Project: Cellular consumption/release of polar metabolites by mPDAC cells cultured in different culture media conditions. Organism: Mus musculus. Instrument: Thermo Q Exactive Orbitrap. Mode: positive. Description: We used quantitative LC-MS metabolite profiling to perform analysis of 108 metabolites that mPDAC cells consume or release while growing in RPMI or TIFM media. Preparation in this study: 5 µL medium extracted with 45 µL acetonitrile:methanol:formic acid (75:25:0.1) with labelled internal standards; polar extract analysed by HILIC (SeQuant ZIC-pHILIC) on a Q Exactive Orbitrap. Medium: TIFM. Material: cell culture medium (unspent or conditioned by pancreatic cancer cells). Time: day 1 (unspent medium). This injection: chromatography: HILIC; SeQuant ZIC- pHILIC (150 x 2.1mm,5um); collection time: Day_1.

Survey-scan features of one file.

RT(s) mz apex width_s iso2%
572 638.002 3.9e6 13 -
572 159.556 2.3e6 11 -
572 424.015 2.2e6 11 -
572 361.088 1.8e6 9 -
572 221.040 1.8e6 19 -
572 192.272 1.7e6 18 -
572 256.783 1.6e6 18 -
572 586.856 1.6e6 18 -
572 197.556 1.5e6 20 -
572 287.222 1.4e6 14 -
572 85.261 1.4e6 13 -
572 94.785 1.4e6 20 -
572 93.019 1.3e6 16 -
572 104.427 1.3e6 14 -
572 688.078 1.2e6 9 -
572 102.889 1.1e6 21 -
572 107.608 1.1e6 15 -
573 263.147 7.9e7 11 -
573 159.499 4.9e6 12 -
573 260.115 2.9e6 18 -
573 865.330 2.7e6 13 -
573 188.444 2.4e6 18 -
573 469.809 1.9e6 13 -
573 216.327 1.7e6 20 -
573 92.482 1.7e6 18 -
573 224.267 1.7e6 8 -
573 294.445 1.7e6 19 -
573 159.560 1.7e6 11 -
573 341.046 1.7e6 18 -
573 232.649 1.6e6 16 -
573 128.709 1.5e6 21 -
573 109.809 1.5e6 16 -
573 211.764 1.5e6 19 -
573 168.776 1.4e6 21 -
573 245.197 1.4e6 21 -
573 541.366 1.3e6 20 -
573 79.115 1.1e6 20 -
574 132.062 2.3e7 6 -
574 132.070 2.2e7 11 -
574 132.099 6.7e6 13 -
574 72.056 5.0e6 11 -
574 753.777 2.6e6 4 -
574 662.500 2.2e6 15 -
574 384.583 1.5e6 20 -
574 82.647 1.3e6 20 -
574 205.905 1.3e6 8 -
574 264.965 1.2e6 15 -
574 86.032 1.2e6 21 -
574 117.451 1.1e6 14 -
574 72.399 1.1e6 18 -
574 287.217 1.1e6 8 -
574 90.042 1.0e6 22 -
575 523.457 2.3e6 11 -
575 350.414 2.1e6 18 -
575 81.563 1.6e6 16 -
575 108.151 1.6e6 19 -
575 301.952 1.5e6 18 -
575 116.007 1.4e6 11 -
575 237.909 1.3e6 20 -
575 73.611 1.3e6 19 -
575 74.852 1.3e6 19 -
575 360.176 1.3e6 12 -
575 86.420 1.2e6 8 -
575 93.455 1.1e6 20 -
575 98.002 1.0e6 18 -
576 132.082 5.3e7 18 -
576 335.042 2.4e6 7 -
576 188.460 1.7e6 6 -
576 224.286 1.3e6 8 -
578 90.055 7.0e7 15 -
578 132.093 1.2e7 13 -
578 136.106 1.5e6 14 -
578 437.023 1.3e6 7 -
578 89.217 1.3e6 19 -
578 350.420 1.3e6 13 -
578 88.810 1.1e6 18 -
578 411.557 1.1e6 11 -
579 132.062 1.2e7 6 -
579 132.087 8.7e6 16 -
579 132.044 3.1e6 11 -
579 131.082 2.1e6 8 -
579 98.839 1.4e6 8 -
580 132.047 1.6e6 7 -
580 105.043 1.1e6 6 -
581 93.065 4.4e6 18 -
581 159.491 1.7e6 7 -
582 132.080 7.4e7 5 -
582 132.084 2.4e7 20 -
582 341.054 1.5e6 5 -
582 180.087 1.0e6 21 -
584 157.080 1.7e6 15 -
584 198.098 1.2e6 20 -
585 147.077 2.7e8 4 -
586 169.059 5.4e6 7 -
586 174.076 1.8e6 7 -
586 81.045 1.3e6 96 -
586 358.105 1.1e6 8 -
587 157.098 1.2e6 71 -
588 348.071 3.2e6 12 -
589 135.067 6.1e7 6 -
589 101.071 1.9e6 7 -
589 162.113 1.3e6 50 -
589 293.146 1.2e6 13 -
589 298.163 1.2e6 9 -
592 147.077 8.5e8 14 1
592 152.094 3.2e8 14 -
592 130.050 2.9e8 15 -
592 171.077 1.2e7 16 -
592 151.090 9.3e6 14 -
592 84.045 6.4e6 16 -
592 148.074 5.8e6 14 -
592 134.064 2.2e6 14 -
592 88.058 1.8e6 15 -
592 110.027 1.7e6 9 -
592 124.079 1.5e6 14 -
592 685.187 1.4e6 11 -
593 101.071 2.5e6 8 -
593 154.098 1.8e6 12 -
593 424.004 1.7e6 4 -
594 147.082 5.7e6 13 -
594 153.091 2.2e6 13 -
594 130.054 2.1e6 11 -
594 152.099 1.9e6 9 -
594 130.046 1.9e6 15 -
594 190.119 1.7e6 14 -
594 147.091 1.3e6 11 -
594 152.102 1.1e6 9 -
595 126.022 4.9e7 13 6
595 143.049 5.9e6 14 -
595 176.094 4.1e6 19 -
595 167.049 4.1e6 14 -
595 159.496 1.1e6 12 -
597 129.026 1.7e7 13 -
597 147.059 1.9e6 15 -
597 147.094 1.7e6 9 -
597 130.046 1.7e6 6 -
597 146.053 1.5e6 14 -
597 254.041 1.4e6 13 -
598 251.037 2.6e6 13 -
598 147.062 1.2e6 14 -
598 170.053 1.0e6 18 -
601 133.061 1.3e7 12 -
601 182.132 4.7e6 12 -
601 137.075 2.8e6 9 -
602 114.067 4.7e6 44 -
604 104.071 4.1e7 5 -
605 189.124 2.2e6 13 -
606 197.095 5.2e6 12 -
607 190.072 2.3e6 12 -
607 93.065 2.0e6 12 -
610 86.060 4.2e6 7 -
610 83.061 1.8e6 160 -
611 108.084 8.7e6 11 -
611 87.044 4.3e6 8 -
611 105.074 4.1e6 13 7
611 109.060 2.1e6 4 -
612 78.046 2.4e6 4 -
612 227.114 1.7e6 17 -
612 227.126 1.2e6 67 -
612 144.983 1.0e6 31 -
614 104.071 1.1e8 13 -
617 228.100 1.2e6 14 -
618 109.060 1.5e7 11 -
618 106.050 8.9e6 11 3
618 308.092 1.1e6 13 -
619 76.040 2.5e7 11 -
619 78.046 2.3e7 11 -
620 212.096 3.4e7 34 -
620 118.061 1.7e7 6 -
620 117.066 2.1e6 12 -
620 119.073 1.6e6 12 -
621 184.054 1.5e6 9 -
621 184.058 1.4e6 14 -
623 367.140 8.6e6 9 -
623 184.067 6.3e6 13 -
623 184.085 3.3e6 12 -
623 206.056 2.9e6 15 -
623 148.080 1.3e6 5 -
623 395.162 1.3e6 12 -
624 262.051 2.0e7 14 4
624 125.000 1.5e6 12 -
624 148.054 1.2e6 6 -
625 184.074 1.0e9 12 1
625 118.061 2.1e7 9 -
625 185.071 2.9e6 13 -
625 98.984 1.5e6 7 -
625 155.082 1.4e6 14 -
625 148.066 1.0e6 16 -
626 359.170 1.7e6 9 -
626 214.092 1.6e6 34 -
626 189.090 1.4e6 12 -
626 159.492 1.0e6 14 -
627 148.061 2.3e8 14 1
627 153.078 1.6e8 14 -
627 84.045 2.2e6 15 -
628 152.074 5.1e6 14 -
628 184.098 2.3e6 13 -
628 194.085 1.8e6 29 -
628 102.055 1.6e6 13 -
628 184.048 1.4e6 13 -
